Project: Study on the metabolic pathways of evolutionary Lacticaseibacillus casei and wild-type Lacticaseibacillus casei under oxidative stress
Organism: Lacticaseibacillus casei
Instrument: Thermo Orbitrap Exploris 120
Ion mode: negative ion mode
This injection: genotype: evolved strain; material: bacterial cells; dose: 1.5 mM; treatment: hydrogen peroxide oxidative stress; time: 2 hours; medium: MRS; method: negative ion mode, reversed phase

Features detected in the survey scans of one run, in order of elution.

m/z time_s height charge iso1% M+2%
485.201 67 8.8e5 - - -
407.083 67 6.6e5 - - -
360.141 67 6.0e5 - - -
74.033 67 4.2e5 - - -
430.122 67 4.1e5 - - -
99.009 68 3.4e6 - - -
365.052 68 2.8e6 1 11 -
653.182 68 2.5e6 1 30 -
365.040 68 2.1e6 - - -
415.111 68 1.9e6 1 14 -
246.062 68 1.7e6 1 16 -
415.148 68 1.2e6 1 15 -
803.236 68 8.6e5 1 47 -
447.137 68 6.7e5 - - -
334.081 68 6.2e5 - - -
361.089 68 4.9e5 - - -
273.002 68 4.3e5 - - -
256.094 68 3.0e6 1 10 -
257.028 68 1.8e6 - - -
227.067 68 1.0e6 - - -
174.077 68 8.3e5 - - -
142.051 68 7.2e5 - - -
214.996 68 6.8e5 - - -
297.083 68 6.3e5 - - -
288.965 68 5.5e5 - - -
228.052 68 5.4e5 - - -
512.212 68 5.2e5 - - -
327.093 68 4.8e5 - - -
372.105 68 1.1e6 - - -
273.073 68 1.1e6 - - -
542.223 68 1.0e6 - - -
958.377 68 7.2e5 1 39 -
374.121 68 5.0e5 - - -
398.132 68 4.3e5 - - -
345.178 68 2.1e6 1 17 -
317.099 68 1.6e6 - - -
467.154 68 1.4e6 - - -
780.285 68 1.1e6 1 36 -
216.944 68 7.3e5 - - -
218.067 69 1.5e6 - - -
315.168 69 9.1e5 1 19 -
88.040 69 8.1e5 - - -
453.210 69 7.3e5 - - -
460.169 69 6.2e5 - - -
431.179 69 4.5e5 - - -
335.092 69 4.3e5 - - -
235.073 69 3.6e6 1 13 -
213.088 69 7.1e5 - - -
283.069 69 5.6e5 - - -
298.152 69 5.4e5 - - -
184.000 69 4.2e5 - - -
492.220 69 2.6e6 1 22 10
252.147 69 1.4e6 - - -
403.130 69 8.6e5 - - -
190.929 69 8.0e5 - - -
524.247 69 7.6e5 - - -
538.262 69 7.0e5 - - -
315.204 69 6.4e5 - - -
345.141 69 6.1e5 - - -
362.146 69 6.1e5 - - -
297.050 69 6.0e5 - - -
275.071 69 4.4e5 - - -
390.118 70 3.0e6 1 18 -
237.088 70 2.9e6 1 12 -
472.204 70 1.9e6 1 22 -
330.114 70 1.4e6 1 17 -
526.300 70 8.2e5 - - -
680.349 70 7.7e5 1 39 -
594.299 70 5.3e5 - - -
601.211 70 5.2e5 - - -
387.115 70 4.7e5 - - -
214.109 70 4.5e5 - - -
390.106 70 1.7e6 - - -
244.119 70 1.4e6 - - -
103.040 70 1.0e6 - - -
399.152 70 7.6e5 - - -
232.119 70 7.4e5 - - -
616.246 70 7.2e5 - - -
286.105 70 6.0e5 - - -
274.130 70 5.2e5 - - -
131.091 70 5.2e5 - - -
216.088 70 4.2e5 - - -
530.235 70 4.1e5 - - -
258.146 70 2.6e6 1 22 -
298.070 70 1.2e6 1 15 -
552.277 70 1.2e6 1 25 -
685.280 70 1.1e6 1 43 -
360.128 70 1.0e6 - - -
191.056 70 1.0e6 - - -
300.120 70 9.6e5 - - -
330.131 70 8.7e5 - - -
115.040 70 8.4e5 - - -
379.136 70 8.3e5 - - -
746.359 70 7.9e5 1 47 -
421.183 70 6.9e5 - - -
407.168 70 6.3e5 - - -
207.015 70 5.9e5 - - -
455.193 70 4.2e5 - - -
113.024 70 2.7e6 - - -
165.041 70 1.2e6 - - -
190.072 70 1.2e6 - - -
217.047 70 9.5e5 - - -
392.065 70 8.6e5 - - -
228.099 70 7.2e5 - - -
355.136 70 6.0e5 - - -
160.062 70 5.8e5 - - -
260.126 70 5.2e5 - - -
360.099 70 4.4e5 - - -
714.343 70 4.2e5 - - -
200.056 71 1.1e6 - - -
382.136 71 7.6e5 - - -
265.989 71 6.4e5 - - -
279.039 71 5.9e5 - - -
132.030 71 5.0e5 - - -
303.084 71 4.8e5 - - -
188.093 71 3.6e6 1 9 -
195.051 71 3.1e6 1 9 15
308.099 71 1.8e6 - - -
346.162 71 1.5e6 1 18 -
288.120 71 9.7e5 - - -
298.079 71 8.7e5 - - -
310.151 71 6.8e5 - - -
391.166 71 5.4e5 - - -
349.161 71 5.3e5 - - -
712.291 71 5.0e5 - - -
384.189 71 5.0e5 - - -
477.154 71 5.0e5 - - -
338.183 71 5.0e5 - - -
125.025 71 4.6e5 - - -
85.029 71 2.8e6 - - -
119.035 71 2.2e6 - - -
361.107 71 1.9e6 - - -
358.126 71 1.8e6 1 16 -
543.206 71 1.2e6 - - -
375.026 71 9.7e5 1 25 -
100.004 71 9.6e5 - - -
414.200 71 9.5e5 - - -
699.296 71 8.3e5 - - -
188.057 71 7.3e5 - - -
437.178 71 7.2e5 - - -
471.221 71 5.3e5 - - -
284.026 72 1.1e6 - - -
88.004 72 9.3e5 - - -
491.194 72 6.8e5 - - -
294.120 72 6.2e5 - - -
404.113 72 4.3e5 - - -
144.030 72 2.5e6 1 9 -
387.189 72 1.8e6 1 15 -
454.193 72 1.2e6 - - -
324.094 72 7.7e5 - - -
363.107 72 6.2e5 - - -
346.126 72 5.4e5 - - -
485.237 72 1.5e6 1 22 -
299.115 72 6.6e5 - - -
406.105 72 5.2e5 - - -
327.131 72 1.2e6 - - -
99.045 72 5.2e5 - - -
184.025 72 4.8e5 - - -
304.152 73 1.8e6 1 15 -
611.244 73 7.5e5 1 39 -
159.041 73 5.2e5 - - -
111.009 74 3.1e6 - - -
230.115 74 2.0e6 1 11 -
331.162 74 9.1e5 - - -
85.030 74 2.8e6 - - -
623.328 74 5.8e5 1 31 -
415.148 74 9.9e5 1 20 -
203.104 74 7.8e5 - - -
201.088 75 1.1e6 - - -
318.131 75 7.6e5 - - -
268.094 75 6.3e5 - - -
71.014 75 1.6e6 - - -
228.099 75 8.9e5 1 11 -
251.079 75 8.2e5 - - -
393.188 75 6.5e5 - - -
288.157 75 1.6e6 1 12 -
613.259 75 1.3e6 1 30 -
381.189 75 9.0e5 1 18 -
571.237 76 2.9e6 - - -
210.089 76 7.0e5 - - -
289.937 76 5.2e5 - - -
540.243 76 9.8e5 - - -
345.178 76 8.3e5 1 19 -
343.235 76 7.4e5 - - -
443.142 76 4.7e5 - - -
631.204 76 1.4e6 - - -
260.125 76 8.1e5 - - -
385.137 76 7.0e5 - - -
514.179 76 6.5e5 1 26 -
346.162 76 5.7e5 - - -
247.040 77 1.9e6 - - -
144.067 77 1.5e6 1 10 -
765.391 77 1.4e6 1 45 -
485.201 77 1.1e6 - - -
327.077 77 6.7e5 1 14 -
944.408 77 4.9e5 1 54 22
88.988 77 3.6e6 - - -
182.046 77 2.2e6 1 9 -
318.167 77 9.7e5 1 13 -
421.183 77 7.7e5 1 22 -
91.004 77 1.3e6 - - -
222.008 77 4.8e5 - - -
369.142 78 3.4e6 1 17 -
111.009 78 2.6e6 - - -
272.162 78 1.5e6 1 18 -
430.195 78 5.2e5 - - -
330.167 78 3.0e6 1 12 -
188.057 78 1.5e6 1 9 -
483.221 78 1.4e6 - - -
329.183 78 7.2e5 1 23 -
308.138 78 4.2e5 - - -
556.238 78 2.2e6 1 25 8
566.258 78 1.7e6 1 28 -
367.172 78 1.1e6 - - -
270.110 78 1.1e6 - - -
170.046 78 8.8e5 - - -
258.146 79 6.2e5 - - -
253.093 79 5.1e5 - - -
942.345 79 4.5e5 1 46 -
316.152 79 1.2e6 1 12 -
274.141 79 2.6e6 1 14 -
173.057 79 5.6e5 - - -
339.131 79 4.2e5 - - -
325.108 80 1.8e6 1 15 -
119.035 80 1.6e6 - - -
129.019 80 1.5e6 - - -
160.025 80 9.6e5 - - -
88.988 80 2.8e6 - - -
98.025 80 1.2e6 - - -
852.398 80 5.0e5 1 45 -
298.152 80 1.2e6 1 14 -
288.122 80 8.6e5 - - -
300.120 80 6.6e5 - - -
91.004 81 1.3e6 - - -
267.066 81 7.8e5 1 11 -
352.115 81 6.6e5 1 23 -
399.141 81 5.0e5 1 34 -
205.036 81 2.9e6 - - -
524.248 81 5.5e5 1 34 -
359.157 81 1.1e6 1 17 -
184.062 81 5.2e5 - - -
90.028 82 2.7e6 - - -
870.361 82 7.7e5 1 42 -
387.225 82 6.5e5 1 23 -
213.088 82 4.4e5 - - -
304.152 82 2.0e6 1 12 -
355.199 82 8.7e5 1 19 -
643.234 82 6.7e5 1 36 -
767.370 82 8.5e5 1 40 11
611.244 82 6.0e5 1 31 -
461.189 83 6.3e5 1 20 -
278.115 83 5.8e5 1 15 -
528.243 83 9.0e5 1 24 -
332.147 83 5.4e5 1 15 -
188.949 83 5.1e5 - - -
91.004 83 1.3e6 - - -
318.157 83 5.8e5 1 19 -
119.035 84 1.5e6 - - -
428.179 84 9.3e5 1 19 -
204.088 84 4.7e5 - - -
201.125 84 9.3e5 1 11 -
351.144 84 4.9e5 1 17 33
357.142 85 2.3e6 1 16 -
346.162 85 7.2e5 - - -
257.078 85 6.1e5 1 13 -
283.069 85 3.3e6 1 11 -
302.136 85 2.1e6 1 13 -
142.051 85 1.4e6 1 9 -
324.120 85 5.4e5 - - -
71.014 86 1.3e6 - - -
438.211 86 1.0e6 - - -
327.131 86 1.7e6 1 17 -
363.177 86 5.1e5 - - -
421.183 86 8.4e5 1 20 -
431.179 86 4.5e5 - - -
598.248 87 1.8e6 1 27 -
628.259 87 1.7e6 - - -
267.099 87 8.8e5 1 14 -
288.157 87 6.4e5 - - -
129.019 87 1.2e6 - - -
131.035 87 9.2e5 - - -
345.178 87 5.8e5 - - -
117.019 87 1.6e6 - - -
585.247 88 1.3e6 - - -
624.276 88 5.1e5 1 34 -
391.136 88 6.2e5 - - -
231.099 88 5.2e5 - - -
249.136 89 1.8e6 1 14 -
725.323 89 4.8e5 1 37 -
328.115 89 1.8e6 - - -
117.019 89 1.6e6 - - -
119.035 89 1.3e6 - - -
349.162 90 5.1e5 1 18 -
357.178 90 4.9e5 - - -
369.142 90 3.0e6 1 18 -
312.120 90 1.7e6 1 14 -
294.110 90 1.0e6 1 15 -
274.141 90 1.2e6 1 14 -
554.306 90 9.1e5 - - -
271.094 91 5.6e5 1 14 -
586.249 91 1.8e6 1 29 8
335.146 91 8.9e5 1 13 -
243.062 91 5.4e5 - - -
117.019 92 1.7e6 - - -
119.035 92 1.2e6 - - -
373.173 92 1.1e6 - - -
175.061 92 4.4e5 - - -
353.147 93 1.0e6 1 18 -
292.167 93 5.6e5 1 16 -
71.014 93 1.1e6 - - -
202.072 93 1.3e6 1 13 -
145.051 93 4.7e5 - - -
129.019 94 3.3e6 1 6 -
343.199 94 9.3e5 1 17 -
344.183 94 1.2e6 1 11 -
112.986 94 8.1e5 - - -
445.194 94 5.5e5 - - -
806.829 94 4.7e5 - - -
251.104 94 1.5e6 1 13 -
117.019 94 1.4e6 - - -
119.035 94 1.2e6 - - -
280.107 95 5.9e5 - - -
102.020 95 6.9e5 - - -
441.211 96 1.1e6 1 20 -
89.021 96 5.1e5 - - -
351.060 96 1.1e6 - - -
254.163 96 4.9e5 - - -
271.931 96 4.2e5 - - -
327.130 96 4.6e5 1 17 -
366.131 97 9.1e5 1 17 -
499.216 97 7.5e5 1 28 -
315.168 97 1.4e6 1 14 -
398.205 97 8.1e5 - - -
332.147 97 1.6e6 1 15 -
629.262 97 9.2e5 - - -
623.280 97 4.3e5 - - -
428.215 98 7.1e5 - - -
515.164 98 1.2e6 1 23 -
71.014 98 8.9e5 - - -
346.162 98 6.5e5 - - -
302.136 99 1.9e6 1 12 -
257.078 99 7.1e5 - - -
410.169 99 6.4e5 - - -
117.019 100 1.3e6 - - -
426.163 100 1.6e6 1 19 -
119.035 100 1.2e6 - - -
71.014 100 9.3e5 - - -
180.067 101 2.3e6 1 11 -
131.035 101 2.0e6 1 7 -
281.115 101 1.4e6 1 12 -
316.152 101 7.5e5 - - -
117.019 101 1.2e6 - - -
292.131 101 1.1e6 1 16 -
188.093 101 1.0e6 1 12 -
249.088 102 1.0e6 1 15 -
219.078 102 5.5e5 1 13 -
258.146 102 5.2e5 - - -
282.110 102 1.5e6 1 14 -
267.099 103 4.6e5 - - -
115.040 103 1.1e6 - - -
274.141 104 1.1e6 1 11 -
71.014 104 8.7e5 - - -
112.986 104 7.6e5 - - -
115.040 104 1.2e6 1 7 -
330.167 105 5.9e5 - - -
341.183 105 5.3e5 1 22 -
349.162 105 4.5e5 - - -
483.221 105 1.4e6 - - -
259.076 105 1.2e6 1 11 -
295.094 105 7.7e5 - - -
88.004 106 7.4e5 - - -
207.931 106 4.7e5 - - -
117.019 106 1.2e6 - - -
296.100 106 7.9e5 1 13 -
315.066 107 4.6e5 - - -
245.115 107 2.0e6 - - -
480.174 107 4.4e5 - - -
71.014 107 8.4e5 - - -
423.152 107 7.7e5 1 21 -
361.173 107 4.3e5 1 21 -
117.019 108 1.1e6 - - -
119.035 108 1.1e6 - - -
265.120 108 6.7e5 1 16 -
360.141 108 4.1e5 1 20 -
331.162 108 6.2e5 1 13 -
345.178 110 2.5e6 1 16 -
309.110 110 5.4e5 - - -
374.157 110 4.4e5 1 19 -
290.115 110 1.2e6 1 15 -
332.147 110 5.0e5 1 16 -
119.035 110 1.0e6 - - -
157.062 110 5.5e5 - - -
235.926 111 1.2e6 - - -
102.949 111 5.0e5 - - -
89.021 111 4.2e5 - - -
274.141 111 1.5e6 1 14 -
117.019 111 1.1e6 - - -
241.083 111 8.9e5 1 11 -
71.014 112 7.6e5 - - -
327.168 112 1.5e6 1 15 -
